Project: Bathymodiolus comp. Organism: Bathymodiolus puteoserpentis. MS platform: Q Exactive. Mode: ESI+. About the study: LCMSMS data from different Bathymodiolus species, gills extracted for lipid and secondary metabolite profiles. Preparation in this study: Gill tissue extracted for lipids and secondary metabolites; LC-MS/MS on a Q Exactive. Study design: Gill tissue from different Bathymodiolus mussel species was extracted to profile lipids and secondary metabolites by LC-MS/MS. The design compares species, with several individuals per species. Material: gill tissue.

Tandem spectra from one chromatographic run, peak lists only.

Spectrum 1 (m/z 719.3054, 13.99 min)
55.055 | 4 / 315.130 | 5 / 317.146 | 7 / 321.141 | 4 / 333.139 | 5 / 351.151 | 52 / 352.154 | 13 / 353.147 | 42 / 354.151 | 16 / 355.146 | 36 / 582.000 | 4 / 654.289 | 5 / 655.291 | 31 / 669.268 | 20 / 670.285 | 27 / 671.284 | 100 / 672.283 | 7 / 683.283 | 22 / 686.282 | 14 / 687.278 | 46 / 688.284 | 5 / 689.294 | 27

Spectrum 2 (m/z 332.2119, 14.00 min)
91.055 | 6 / 98.985 | 47 / 176.989 | 4 / 210.056 | 8 / 228.067 | 4 / 240.268 | 6 / 259.878 | 5 / 260.875 | 20 / 268.264 | 9 / 269.267 | 32 / 270.270 | 100 / 271.273 | 10 / 286.854 | 5 / 303.867 | 7 / 304.865 | 19 / 332.212 | 80

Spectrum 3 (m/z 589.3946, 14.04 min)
52.929 | 5 / 212.187 | 7 / 219.211 | 12 / 315.131 | 7 / 317.146 | 100 / 317.205 | 68 / 318.147 | 8 / 335.168 | 63 / 353.183 | 52 / 371.122 | 7 / 390.938 | 7 / 396.161 | 7 / 553.372 | 12 / 571.391 | 8

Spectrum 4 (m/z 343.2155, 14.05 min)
282.243 | 35 / 282.279 | 10 / 293.178 | 23 / 311.189 | 100 / 312.192 | 7 / 329.200 | 76 / 330.202 | 6

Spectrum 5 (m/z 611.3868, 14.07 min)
319.139 | 14 / 320.144 | 31 / 321.141 | 100 / 322.144 | 8 / 337.154 | 3 / 338.155 | 8 / 339.152 | 26

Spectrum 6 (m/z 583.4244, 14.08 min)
101.060 | 14 / 293.177 | 8 / 311.189 | 43 / 312.192 | 3 / 329.200 | 100 / 330.203 | 6 / 347.210 | 36

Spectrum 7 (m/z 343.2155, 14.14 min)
282.243 | 50 / 282.279 | 16 / 293.178 | 23 / 311.189 | 100 / 312.193 | 7 / 315.219 | 4 / 329.200 | 70 / 330.203 | 6 / 343.211 | 4

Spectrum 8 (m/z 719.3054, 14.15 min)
59.050 | 7 / 75.967 | 5 / 104.899 | 5 / 151.032 | 4 / 153.962 | 5 / 209.006 | 4 / 317.147 | 5 / 333.138 | 6 / 351.152 | 35 / 353.147 | 41 / 354.150 | 9 / 355.146 | 28 / 655.287 | 24 / 669.273 | 9 / 670.281 | 17 / 671.285 | 100 / 672.282 | 10 / 683.282 | 10 / 686.291 | 6 / 687.280 | 40 / 688.287 | 8 / 689.293 | 11

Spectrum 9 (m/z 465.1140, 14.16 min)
104.107 | 21 / 293.176 | 8 / 309.172 | 17 / 311.189 | 31 / 312.190 | 3 / 317.147 | 9 / 327.184 | 100 / 328.189 | 5 / 329.200 | 22 / 345.195 | 58 / 356.162 | 4 / 361.027 | 3 / 385.292 | 43 / 419.116 | 3 / 437.121 | 5 / 447.107 | 5

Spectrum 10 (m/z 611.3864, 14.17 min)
319.146 | 13 / 320.145 | 29 / 321.141 | 100 / 322.145 | 7 / 338.155 | 7 / 339.153 | 28

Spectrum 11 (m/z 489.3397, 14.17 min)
217.195 | 4 / 235.206 | 6 / 251.201 | 4 / 315.129 | 38 / 316.133 | 3 / 317.145 | 100 / 318.149 | 16 / 333.140 | 9 / 335.156 | 23 / 336.158 | 4 / 351.150 | 6 / 489.344 | 38

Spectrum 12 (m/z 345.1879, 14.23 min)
59.061 | 3 / 89.060 | 3 / 255.156 | 7 / 266.246 | 8 / 273.168 | 3 / 283.245 | 8 / 284.258 | 100 / 285.261 | 5 / 287.146 | 4 / 309.151 | 14 / 312.193 | 7 / 313.221 | 3 / 327.162 | 11 / 330.202 | 5 / 345.188 | 96
